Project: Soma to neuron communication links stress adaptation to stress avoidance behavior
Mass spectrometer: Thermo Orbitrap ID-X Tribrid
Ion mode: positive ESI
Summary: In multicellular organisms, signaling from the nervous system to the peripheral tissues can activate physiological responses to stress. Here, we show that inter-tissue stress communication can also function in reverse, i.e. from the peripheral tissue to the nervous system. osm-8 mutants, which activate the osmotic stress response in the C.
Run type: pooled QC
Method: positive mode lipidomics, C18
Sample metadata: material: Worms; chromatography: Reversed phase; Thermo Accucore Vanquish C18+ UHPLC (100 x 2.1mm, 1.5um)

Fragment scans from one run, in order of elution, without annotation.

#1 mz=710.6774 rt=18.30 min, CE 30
**vs [> 60 %]** 88.1119
**m [5–25 %]** 89.1153, 250.2542
**w [≤ 5 %]** 204.9264, 384.2743, 476.6539, 613.8403

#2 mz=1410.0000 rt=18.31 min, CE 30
**vs [> 60 %]** 674.6075
**s [25–60 %]** 184.0742, 187.8144, 622.6177, 656.2528, 675.6171, 1024.4609, 1334.1333

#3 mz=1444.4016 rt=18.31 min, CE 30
**vs [> 60 %]** 184.0727
**s [25–60 %]** 355.0664
**m [5–25 %]** 368.8931

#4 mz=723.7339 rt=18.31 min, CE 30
**vs [> 60 %]** 102.1276
**m [5–25 %]** 113.7145, 143.7478, 144.9446, 155.1653, 322.4647

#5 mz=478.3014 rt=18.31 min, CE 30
**vs [> 60 %]** 88.1119
**w [≤ 5 %]** 55.9214, 59.0605, 146.0746, 250.1731

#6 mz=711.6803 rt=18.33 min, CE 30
**vs [> 60 %]** 88.1122, 250.2535
**s [25–60 %]** 85.0090, 343.2217

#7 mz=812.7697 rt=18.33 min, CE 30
**vs [> 60 %]** 88.1119
**w [≤ 5 %]** 400.6127, 742.8633

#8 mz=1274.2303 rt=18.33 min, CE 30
**vs [> 60 %]** 250.2530
**m [5–25 %]** 148.8322, 164.0064, 174.0971, 336.2362, 445.3991

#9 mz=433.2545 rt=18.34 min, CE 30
**vs [> 60 %]** 59.0604, 88.1121
**s [25–60 %]** 85.0561, 123.9822, 214.0101, 343.0319

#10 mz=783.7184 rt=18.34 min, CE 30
**vs [> 60 %]** 184.0740
**s [25–60 %]** 152.7936, 179.6389, 602.6934, 701.8297

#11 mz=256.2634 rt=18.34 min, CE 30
**vs [> 60 %]** 256.2638
**m [5–25 %]** 72.2686, 81.4426, 194.0109

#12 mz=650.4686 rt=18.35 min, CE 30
**vs [> 60 %]** 650.4692
**m [5–25 %]** 88.1121, 348.1799
**w [≤ 5 %]** 133.1477, 238.7852, 463.8018, 500.1599, 510.3163

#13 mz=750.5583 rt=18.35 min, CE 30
**vs [> 60 %]** 88.1119
**m [5–25 %]** 448.3459
**w [≤ 5 %]** 150.0554, 255.0015, 276.9838, 313.6725, 645.2414

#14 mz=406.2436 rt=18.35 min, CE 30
**vs [> 60 %]** 88.1120
**s [25–60 %]** 102.1283, 171.2134, 339.8354

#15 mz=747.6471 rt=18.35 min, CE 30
**vs [> 60 %]** 747.6469
**m [5–25 %]** 83.0725
**w [≤ 5 %]** 89.0592, 181.9507, 248.7283, 378.0426, 687.6301

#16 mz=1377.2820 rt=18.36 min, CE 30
**vs [> 60 %]** 166.1589, 725.5670, 1358.9509
**s [25–60 %]** 273.7871, 284.8026, 958.1144

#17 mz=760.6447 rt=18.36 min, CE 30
**vs [> 60 %]** 89.0595, 133.0856, 184.0744
**s [25–60 %]** 126.9920, 167.1070, 223.1404, 238.2312, 249.1161

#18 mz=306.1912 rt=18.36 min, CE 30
**vs [> 60 %]** 167.5879, 215.7818

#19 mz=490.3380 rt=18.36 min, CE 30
**vs [> 60 %]** 88.1118
**m [5–25 %]** 95.0858, 135.0924, 341.0140

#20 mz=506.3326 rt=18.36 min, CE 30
**vs [> 60 %]** 88.1119
**m [5–25 %]** 54.6439, 59.0606, 126.5194, 162.3699, 271.6550

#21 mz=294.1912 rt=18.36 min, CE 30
**vs [> 60 %]** 54.4048, 64.2892, 98.0531, 146.4128, 162.1761

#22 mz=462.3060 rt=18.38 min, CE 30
**vs [> 60 %]** 88.1118
**s [25–60 %]** 59.0603, 97.0646, 102.1278

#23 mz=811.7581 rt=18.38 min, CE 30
**vs [> 60 %]** 88.1119
**s [25–60 %]** 184.0734, 511.2062
**m [5–25 %]** 135.0068, 755.4290

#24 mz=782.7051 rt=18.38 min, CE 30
**vs [> 60 %]** 146.6803, 184.0736, 375.4947, 426.7223, 434.2950

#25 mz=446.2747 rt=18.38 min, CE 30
**vs [> 60 %]** 88.1119
**s [25–60 %]** 102.1276
**m [5–25 %]** 56.7595, 165.1510, 418.5890

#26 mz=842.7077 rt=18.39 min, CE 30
**vs [> 60 %]** 250.2532, 251.2565
**s [25–60 %]** 184.0732, 238.2528, 646.6409
**m [5–25 %]** 239.2565, 252.2599, 645.6398

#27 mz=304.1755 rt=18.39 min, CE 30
**vs [> 60 %]** 56.3831, 59.0835, 61.1505, 70.7849, 83.6328, 161.3239, 251.5074

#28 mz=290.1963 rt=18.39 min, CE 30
**vs [> 60 %]** 169.0864
**s [25–60 %]** 167.1082, 187.9771

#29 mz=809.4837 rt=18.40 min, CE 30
**vs [> 60 %]** 809.4835
**m [5–25 %]** 89.9432, 509.2006
**w [≤ 5 %]** 147.1174, 184.0724, 453.1398, 565.2643, 621.3315, 697.3383, 753.4135

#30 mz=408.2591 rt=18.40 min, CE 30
**vs [> 60 %]** 69.9216, 88.1122, 97.0647, 156.1269, 195.1239

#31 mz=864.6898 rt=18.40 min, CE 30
**vs [> 60 %]** 864.6888
**m [5–25 %]** 96.0772
**w [≤ 5 %]** 158.1532, 184.0726, 301.1842, 702.6476, 852.4998

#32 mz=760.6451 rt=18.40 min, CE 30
**vs [> 60 %]** 231.2867, 362.1348, 479.0358, 483.0188

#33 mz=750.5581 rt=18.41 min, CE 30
**vs [> 60 %]** 88.1120
**w [≤ 5 %]** 150.6022, 447.8228

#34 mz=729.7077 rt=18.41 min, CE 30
**vs [> 60 %]** 88.1126, 186.1684, 263.2810, 339.2937, 418.7145, 536.1522, 666.6290

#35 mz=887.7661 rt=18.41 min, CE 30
**vs [> 60 %]** 250.2535
**s [25–60 %]** 184.0735, 441.0077, 644.6304

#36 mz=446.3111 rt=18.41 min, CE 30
**vs [> 60 %]** 88.1119
**s [25–60 %]** 102.1274
**m [5–25 %]** 70.0375, 245.8038

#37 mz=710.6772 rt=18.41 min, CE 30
**vs [> 60 %]** 139.9715, 241.1509, 265.8898, 275.1002, 286.7297, 340.2016, 436.8366

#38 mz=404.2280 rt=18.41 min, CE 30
**vs [> 60 %]** 88.1119
**m [5–25 %]** 67.9391

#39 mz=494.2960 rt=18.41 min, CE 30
**vs [> 60 %]** 102.1281
**s [25–60 %]** 88.1119, 145.9450, 406.9568

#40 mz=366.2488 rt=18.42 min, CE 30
**vs [> 60 %]** 93.7412, 95.3175, 123.5849, 334.9108

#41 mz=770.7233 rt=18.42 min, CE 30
**vs [> 60 %]** 113.0597, 184.0742, 758.5524
**s [25–60 %]** 95.0490, 304.7593, 412.2967, 712.1349

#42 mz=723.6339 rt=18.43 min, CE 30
**vs [> 60 %]** 77.6122, 78.7249, 200.3699, 208.2245, 234.4224

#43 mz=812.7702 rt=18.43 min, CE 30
**vs [> 60 %]** 88.1123
**s [25–60 %]** 184.0743
**m [5–25 %]** 86.0967, 173.0271

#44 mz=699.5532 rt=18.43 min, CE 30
**vs [> 60 %]** 699.5480
**m [5–25 %]** 191.0399, 211.0989, 495.1631

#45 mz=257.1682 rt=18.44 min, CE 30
**vs [> 60 %]** 257.1686
**m [5–25 %]** 50.0258

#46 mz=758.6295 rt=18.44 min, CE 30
**vs [> 60 %]** 95.0858, 131.0854, 143.0858, 184.0738, 424.7511

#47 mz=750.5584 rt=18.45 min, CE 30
**vs [> 60 %]** 88.1119
**w [≤ 5 %]** 184.0733, 298.2252, 385.4631

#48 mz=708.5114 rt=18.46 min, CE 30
**vs [> 60 %]** 495.2639, 551.3255, 607.3945
**s [25–60 %]** 663.4574
**m [5–25 %]** 217.1341

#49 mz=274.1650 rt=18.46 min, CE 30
**vs [> 60 %]** 99.0554, 113.0580, 239.1298

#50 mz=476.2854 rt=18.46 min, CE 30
**vs [> 60 %]** 88.1119
**s [25–60 %]** 102.1277, 212.4080, 227.5290, 312.5657

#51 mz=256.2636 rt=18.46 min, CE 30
**vs [> 60 %]** 256.2640
**m [5–25 %]** 50.3464, 54.8731, 73.7432, 102.2689, 127.1291, 127.8096, 140.6785, 140.7382

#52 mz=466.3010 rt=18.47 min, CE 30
**vs [> 60 %]** 74.0965, 88.1123
**s [25–60 %]** 95.8638, 97.0651, 122.9032, 223.8144, 276.9509, 373.3481

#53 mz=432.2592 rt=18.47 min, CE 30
**vs [> 60 %]** 88.1117
**m [5–25 %]** 102.1276, 119.0854, 159.0646

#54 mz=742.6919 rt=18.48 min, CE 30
**vs [> 60 %]** 113.0598
**s [25–60 %]** 216.9737, 275.9408, 283.8700

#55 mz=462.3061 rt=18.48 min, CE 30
**vs [> 60 %]** 88.1121
**s [25–60 %]** 102.1273
**m [5–25 %]** 59.0603, 169.0877

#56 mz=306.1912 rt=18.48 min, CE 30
**vs [> 60 %]** 58.0230, 58.1206, 67.2172, 80.3391, 113.8736, 185.4367, 223.3679, 229.6040

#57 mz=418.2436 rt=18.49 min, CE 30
**vs [> 60 %]** 88.1118
**s [25–60 %]** 74.0964, 99.0443, 102.1276

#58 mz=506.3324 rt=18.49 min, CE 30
**vs [> 60 %]** 88.1120
**m [5–25 %]** 55.8466, 69.9821, 76.3492, 112.4373, 165.3884, 190.1140

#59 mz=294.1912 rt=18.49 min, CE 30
**vs [> 60 %]** 59.1899, 76.7832, 96.0934, 153.1838, 180.8938

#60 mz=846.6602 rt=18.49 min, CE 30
**vs [> 60 %]** 184.0732
**m [5–25 %]** 105.0703, 152.2691, 180.5946, 357.4051
